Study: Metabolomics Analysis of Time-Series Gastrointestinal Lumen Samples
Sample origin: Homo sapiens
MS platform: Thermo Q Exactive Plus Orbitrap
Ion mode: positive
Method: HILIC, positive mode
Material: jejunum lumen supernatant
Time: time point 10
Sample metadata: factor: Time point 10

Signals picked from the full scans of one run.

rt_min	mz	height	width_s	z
7.97	141.1390	1.5e6	19	1
7.97	830.2642	2.9e5	4	1
7.98	72.0810	1.9e6	3	-
7.98	145.1703	1.4e6	14	-
7.98	261.1452	1.4e6	3	1
7.98	425.2517	9.8e5	6	1
7.98	334.1981	6.5e5	3	1
7.98	207.0805	4.2e5	3	-
7.98	243.1346	3.0e5	2	-
7.98	388.2199	2.9e5	2	-
7.98	262.0385	2.9e5	2	-
7.99	411.1483	2.8e6	2	1
7.99	115.1233	2.2e6	9	1
7.99	143.1547	5.9e5	62	-
7.99	397.1328	5.7e5	2	-
7.99	437.1642	5.3e5	4	1
7.99	469.2158	3.5e5	2	-
7.99	203.0531	2.1e6	9	1
7.99	511.1646	1.1e6	3	1
7.99	83.0606	6.4e5	58	-
7.99	96.0810	5.9e5	30	1
7.99	214.0305	4.8e5	6	-
7.99	311.1221	3.6e5	3	-
7.99	285.0565	3.5e5	2	-
7.99	253.1191	3.2e5	3	-
8.00	102.1280	2.1e6	17	1
8.00	141.1390	1.7e6	23	-
8.00	134.1179	8.8e5	50	-
8.00	100.1123	8.5e5	13	-
8.00	223.1084	7.7e5	2	1
8.01	116.1073	2.7e6	10	-
8.01	349.1115	1.2e6	3	-
8.01	117.1389	9.7e5	53	-
8.01	421.2125	3.8e5	3	-
8.01	235.1060	3.5e5	4	-
8.02	182.1657	2.0e6	16	-
8.02	214.1466	5.7e5	17	-
8.02	144.1387	3.2e5	29	-
8.02	220.0612	3.0e5	3	-
8.03	219.1345	2.2e6	2	1
8.03	210.1972	1.7e6	18	-
8.03	114.0917	1.5e6	12	1
8.03	145.1703	1.3e6	2	1
8.03	443.1945	4.3e5	2	-
8.03	290.1719	3.2e5	2	-
8.03	447.2341	3.1e5	3	-
8.04	118.0654	2.2e6	9	-
8.04	245.0778	3.3e5	2	-
8.04	552.2674	3.0e5	3	-
8.04	203.1395	5.0e5	3	-
8.04	209.0902	4.3e5	2	-
8.04	60.0447	3.5e5	3	-
8.05	88.0759	2.5e6	7	-
8.05	184.1814	1.8e6	31	-
8.05	72.0810	1.8e6	9	-
8.05	294.1456	6.3e5	3	1
8.05	429.2355	5.1e5	3	1
8.05	197.0902	5.0e5	4	-
8.05	316.1278	2.9e5	2	-
8.06	70.0654	2.2e6	2	-
8.06	214.0332	5.6e5	5	-
8.06	185.1654	3.9e5	28	-
8.08	175.1082	1.7e6	4	1
8.08	70.0653	1.7e6	3	-
8.08	145.1703	1.2e6	7	-
8.08	278.0644	3.8e5	2	-
8.08	344.1824	3.3e5	4	-
8.09	118.0654	2.3e6	10	-
8.09	72.0810	1.8e6	5	1
8.09	245.0751	1.7e6	2	-
8.09	226.1193	6.8e5	3	1
8.10	277.0860	2.5e6	3	1
8.10	75.1000	2.3e6	3	-
8.10	322.1439	9.0e5	3	1
8.10	124.0396	7.7e5	3	-
8.10	299.0681	5.8e5	3	-
8.10	214.1503	3.9e5	7	-
8.11	116.1073	2.4e6	14	-
8.11	365.1064	1.5e6	6	1
8.11	167.1547	1.1e6	70	-
8.11	283.1296	5.9e5	3	-
8.11	351.1648	5.0e5	2	-
8.11	329.1828	3.4e5	3	-
8.11	408.1124	3.3e5	2	-
8.11	463.1432	3.0e5	3	-
8.12	115.1233	2.0e6	4	-
8.12	260.1613	1.2e6	2	-
8.12	247.1296	5.3e5	2	-
8.12	357.2143	4.4e5	9	1
8.12	282.1431	4.1e5	2	-
8.12	303.1671	2.4e6	2	1
8.12	280.0912	1.8e6	3	1
8.12	276.1562	1.7e6	3	1
8.12	70.0653	1.3e6	4	-
8.12	298.1382	6.1e5	3	1
8.12	537.1926	5.8e5	2	-
8.13	265.1224	2.0e6	5	1
8.13	581.2076	5.6e5	3	1
8.13	393.1377	5.5e5	3	1
8.15	320.1825	8.6e5	3	1
8.15	146.0928	6.5e5	3	-
8.15	168.0748	4.6e5	3	-
8.15	129.0662	3.7e5	3	-
8.16	219.1345	1.5e6	3	1
8.16	287.1043	6.8e5	4	-
8.16	479.1384	6.6e5	2	1
8.16	290.1719	5.9e5	2	-
8.16	405.2354	6.4e5	3	1
8.16	303.1461	3.5e5	6	-
8.18	214.1022	1.1e6	33	-
8.18	280.1300	4.7e5	3	-
8.18	289.1403	4.0e5	5	-
8.19	94.0783	5.1e5	4	-
8.19	102.1280	1.8e6	2	-
8.19	154.0591	1.7e6	3	-
8.19	269.1847	9.2e5	2	-
8.19	157.0779	7.9e5	3	-
8.19	136.0485	6.2e5	3	-
8.19	139.0672	3.0e5	2	-
8.20	246.1456	2.1e6	3	1
8.20	118.0865	1.9e6	2	-
8.20	77.0388	1.6e6	59	-
8.20	133.0741	9.6e5	3	-
8.20	465.2831	7.4e5	5	1
8.20	214.1466	5.9e5	12	-
8.20	136.0931	4.7e5	3	-
8.20	642.3743	4.6e5	4	1
8.20	377.2152	3.9e5	2	-
8.20	348.1774	3.6e5	3	-
8.21	268.1275	8.9e5	3	1
8.21	325.1765	7.7e5	4	1
8.21	122.0967	7.3e5	18	-
8.21	278.1178	5.7e5	2	-
8.21	217.1299	4.9e5	3	-
8.21	658.3787	4.5e5	3	1
8.22	146.0815	1.8e6	3	1
8.22	260.1613	1.5e6	2	1
8.22	72.0810	1.5e6	4	-
8.22	511.1645	6.6e5	3	1
8.22	680.3608	5.0e5	3	1
8.22	342.1568	4.6e5	3	-
8.22	335.0955	3.8e5	4	-
8.22	288.1086	3.4e5	4	-
8.22	440.2512	3.1e5	4	-
8.22	295.1297	3.1e5	2	-
8.22	138.0443	3.1e5	5	-
8.23	205.1188	2.4e6	3	1
8.23	227.1009	1.5e6	2	1
8.23	282.1431	8.1e5	2	-
8.23	361.2090	7.6e5	3	1
8.23	337.1116	4.7e5	4	-
8.23	424.2178	3.3e5	2	-
8.23	638.2927	3.1e5	4	1
8.23	88.0759	2.5e6	4	-
8.23	118.0654	2.1e6	4	-
8.23	118.0865	2.1e6	5	-
8.23	247.0932	1.8e6	2	1
8.23	102.1280	1.8e6	4	-
8.23	383.1910	1.1e6	2	1
8.23	270.1457	9.0e5	4	1
8.23	314.1719	8.9e5	6	1
8.23	187.1081	7.9e5	6	-
8.23	298.1381	5.9e5	2	-
8.23	359.2660	5.0e5	3	-
8.23	198.0878	4.9e5	3	-
8.23	276.1563	4.7e5	3	-
8.23	199.1082	4.6e5	2	-
8.23	245.0752	3.8e5	3	-
8.24	568.2715	9.8e5	2	1
8.24	546.2896	5.4e5	2	1
8.24	215.1030	2.9e5	2	-
8.25	485.2338	3.3e5	2	-
8.26	479.1383	2.4e6	3	1
8.26	114.0917	9.3e5	20	-
8.26	214.0318	5.7e5	10	-
8.27	636.3004	6.0e5	3	1
8.27	658.2824	4.7e5	3	1
8.28	247.1296	2.0e6	3	1
8.28	229.1189	6.4e5	3	-
8.28	332.1824	3.2e5	2	-
8.29	118.0867	1.7e6	2	-
8.29	72.0810	1.5e6	2	-
8.29	281.1141	9.1e5	2	1
8.29	244.0934	5.7e5	2	-
8.29	814.9191	4.4e5	2	2
8.29	307.1008	4.1e5	2	-
8.29	280.1397	3.1e5	14	-
8.30	332.1349	4.8e5	4	-
8.30	300.0769	3.3e5	3	-
8.31	426.1971	4.6e5	3	1
8.31	381.1777	4.4e5	3	-
8.31	214.0357	4.2e5	8	-
8.31	408.1873	3.1e5	9	-
8.32	102.1280	1.7e6	3	-
8.32	83.0606	1.1e6	16	-
8.32	272.1613	3.6e5	3	-
8.32	302.1242	3.1e5	4	-
8.33	118.0615	1.4e6	1	1
8.33	115.1233	1.3e6	8	-
8.33	145.1704	8.5e5	53	-
